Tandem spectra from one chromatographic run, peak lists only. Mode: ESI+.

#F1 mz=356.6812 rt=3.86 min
- big peaks: 137.093 184.074 259.158 268.164 306.937 349.165
- mid-size peaks: 161.957 162.021 179.048 282.925

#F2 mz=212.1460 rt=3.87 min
- big peaks: 82.994 96.922 105.032 123.044 149.061 153.086 154.077 169.041 187.987 195.127

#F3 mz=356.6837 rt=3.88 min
- big peaks: 83.083 104.101 162.017 181.080 184.071 268.163 305.170 336.276 356.682
- mid-size peaks: 328.149

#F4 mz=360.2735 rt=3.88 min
- big peaks: 225.125 243.131 257.133 312.875 336.104 360.269
- mid-size peaks: 184.072 191.135 312.222 337.272

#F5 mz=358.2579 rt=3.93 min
- big peaks: 358.260
- mid-size peaks: 83.084 99.079 118.091 151.115 179.039 267.701 284.140 341.094 356.703

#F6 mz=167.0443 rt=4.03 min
- big peaks: 84.957 120.080 124.090 125.085 125.987 143.996 149.031 151.052 162.008 167.044

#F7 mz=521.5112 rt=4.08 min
- big peaks: 133.084 189.109 203.078 442.984 448.887 519.194 519.297
- mid-size peaks: 164.931 499.014 505.107

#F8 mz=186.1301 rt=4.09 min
- big peaks: 145.103 163.116 186.131
- mid-size peaks: 84.961 128.950 129.083 162.009 181.069 181.125 182.119

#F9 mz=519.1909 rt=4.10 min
- big peaks: 519.194
- mid-size peaks: 86.096 133.966 175.151 231.983 253.186 271.212 293.185 358.135 419.002

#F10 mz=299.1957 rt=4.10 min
- big peaks: 129.067 130.048 135.112 153.128 157.082 159.071 213.167 282.170 283.175 284.177

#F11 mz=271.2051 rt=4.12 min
- big peaks: 93.069 125.092 143.083 159.116 197.144 201.148 221.007 249.000 253.195 271.209

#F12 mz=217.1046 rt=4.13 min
- big peaks: 217.104
- mid-size peaks: 152.897 156.995 191.014 192.997 197.078 202.080

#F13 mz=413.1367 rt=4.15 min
- big peaks: 142.938 254.203 411.157
- mid-size peaks: 144.946 214.166 227.092 251.159 261.188 272.208 281.136

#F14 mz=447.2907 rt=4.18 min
- big peaks: 155.072 433.206
- mid-size peaks: 111.044 156.077 167.069 173.081 214.838 217.109 389.173 447.287

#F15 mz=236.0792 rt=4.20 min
- big peaks: 78.062 123.119 151.096 155.070 163.029 177.021 206.101 214.064 217.111 228.255

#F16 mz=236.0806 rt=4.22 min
- big peaks: 124.042 166.084 193.992 194.985 204.148 214.087 216.968 236.083
- mid-size peaks: 191.077 203.143

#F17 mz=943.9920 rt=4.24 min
- big peaks: 943.986
- mid-size peaks: 251.131 281.970 364.862 375.213 411.209 467.016 515.196 641.245 921.234

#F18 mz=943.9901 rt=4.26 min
- big peaks: 943.986
- mid-size peaks: 164.936 176.070 339.118 385.136 413.102 427.282 510.932 647.113 700.204

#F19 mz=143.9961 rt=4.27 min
- big peaks: 77.007 84.959 125.021 143.995

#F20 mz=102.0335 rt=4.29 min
- big peaks: 77.019 79.018 88.024 100.031

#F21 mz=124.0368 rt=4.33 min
- big peaks: 121.034 124.039

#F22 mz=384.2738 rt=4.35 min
- big peaks: 384.274
- mid-size peaks: 205.158
- small peaks: 85.031 99.079 126.097 144.102 184.074 223.169 299.760 350.702

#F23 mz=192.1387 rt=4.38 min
- big peaks: 119.045 128.948 157.084 175.001

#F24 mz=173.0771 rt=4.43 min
- big peaks: 100.037 112.036 132.006 149.942 150.016 169.944 173.080
- mid-size peaks: 84.958 112.082

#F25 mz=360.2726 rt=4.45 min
- big peaks: 106.070 145.050 161.058 161.078 163.149 172.110 207.141 247.134 259.766 283.186

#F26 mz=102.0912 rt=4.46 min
- big peaks: 78.996 88.023 102.090

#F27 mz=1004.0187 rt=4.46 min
- big peaks: 82.024 193.080 463.197 528.986 577.895 703.253 794.885 915.410 943.989 949.437

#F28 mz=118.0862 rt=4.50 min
- big peaks: 118.087
- small peaks: 81.003

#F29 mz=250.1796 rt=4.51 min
- big peaks: 99.044 133.849 135.112 159.024 164.829 206.123 223.030 226.044 231.000 250.184

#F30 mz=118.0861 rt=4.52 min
- big peaks: 118.086
- mid-size peaks: 108.223

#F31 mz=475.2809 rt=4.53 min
- big peaks: 97.065 99.099 163.149 167.139 173.128 243.212 279.233 306.025 415.838 475.282

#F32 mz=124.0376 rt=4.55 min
- big peaks: 94.030 124.036

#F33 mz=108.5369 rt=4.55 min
- big peaks: 77.995 82.019 88.025 99.012

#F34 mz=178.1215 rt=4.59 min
- big peaks: 118.083 119.050 119.950 126.048 135.080 178.120
- mid-size peaks: 159.014

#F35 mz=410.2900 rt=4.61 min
- big peaks: 410.286
- mid-size peaks: 85.031 101.911 129.056 133.100 134.109 152.119 213.166 279.083 298.302

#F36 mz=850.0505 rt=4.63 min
- big peaks: 547.028 807.998 850.042
- mid-size peaks: 280.919 285.173 345.141 348.959 362.209 661.058 701.926

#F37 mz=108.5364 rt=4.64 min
- big peaks: 97.512 98.512
- mid-size peaks: 81.030 91.057

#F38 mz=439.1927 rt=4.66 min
- big peaks: 439.188
- mid-size peaks: 123.117 172.138 199.157 203.152 213.172 224.127 253.898 400.930 437.257

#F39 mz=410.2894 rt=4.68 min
- big peaks: 410.289
- mid-size peaks: 107.084 109.097 144.105 162.054 171.115 191.176 251.018 338.010 365.345

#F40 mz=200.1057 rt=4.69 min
- big peaks: 200.107
- mid-size peaks: 80.949 109.052 115.977 153.108 153.971 154.161 161.093 176.967

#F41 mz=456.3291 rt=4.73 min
- big peaks: 456.328
- mid-size peaks: 122.109 125.039 127.110 140.088 191.110 213.022 217.190 253.214 254.218

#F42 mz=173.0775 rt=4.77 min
- big peaks: 173.077
- mid-size peaks: 113.938 114.055 125.965 132.006 135.964 149.937 150.014

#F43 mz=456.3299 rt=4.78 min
- big peaks: 439.448 456.328
- mid-size peaks: 123.114 167.044 265.083 278.910 290.898 296.256 298.100 440.257

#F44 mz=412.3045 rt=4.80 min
- big peaks: 412.304
- mid-size peaks: 99.080 137.097 153.130 251.199 410.285
- small peaks: 83.048 303.156 353.240 392.033

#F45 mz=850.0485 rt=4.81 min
- big peaks: 227.925 277.935 367.922 519.292 543.959 592.703 696.019 769.055 808.001 850.046

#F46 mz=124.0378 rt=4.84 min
- big peaks: 123.056 123.081 124.039 124.088

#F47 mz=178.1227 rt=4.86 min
- big peaks: 132.063 178.120
- mid-size peaks: 91.057 146.963 160.081 161.061

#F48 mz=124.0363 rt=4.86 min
- big peaks: 92.044 97.071 107.064 124.037

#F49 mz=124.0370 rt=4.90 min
- big peaks: 124.039
- mid-size peaks: 79.057

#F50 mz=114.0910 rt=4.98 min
- big peaks: 113.076 114.057 114.091
- mid-size peaks: 113.963

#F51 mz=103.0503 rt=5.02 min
- big peaks: 79.020 88.022 99.024 100.027 103.049
- mid-size peaks: 97.028

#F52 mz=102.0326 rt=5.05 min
- big peaks: 79.017 88.023 89.023 97.029 100.031

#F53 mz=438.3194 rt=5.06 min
- big peaks: 438.318
- mid-size peaks: 87.048 107.086 163.108 205.123 257.002 326.793 405.281 408.999 418.814

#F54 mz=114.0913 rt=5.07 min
- big peaks: 114.092
- mid-size peaks: 86.059

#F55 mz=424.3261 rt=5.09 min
- big peaks: 99.079 115.080 157.123 177.167 225.128 251.178 252.197 367.285 407.305 408.308

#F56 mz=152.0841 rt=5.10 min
- big peaks: 126.068 129.020 131.030 146.030

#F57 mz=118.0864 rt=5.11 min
- big peaks: 118.086
- mid-size peaks: 96.009

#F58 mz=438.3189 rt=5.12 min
- big peaks: 135.126 161.133 438.318
- mid-size peaks: 99.079 109.103 147.120 231.133 284.030 415.137 436.303

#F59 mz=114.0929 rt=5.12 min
- big peaks: 114.091
- mid-size peaks: 97.091

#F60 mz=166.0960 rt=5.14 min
- big peaks: 84.957 93.067 107.062 120.057 120.081 124.087 125.985 131.067 149.031 166.095

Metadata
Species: Homo sapiens
Acquired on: maXis
Run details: material: skin swab, Armpit; method: C18 positive ESI, maXis Q-TOF; clinical group: healthy; time: week 4; treatment: common beauty products applied
Dataset: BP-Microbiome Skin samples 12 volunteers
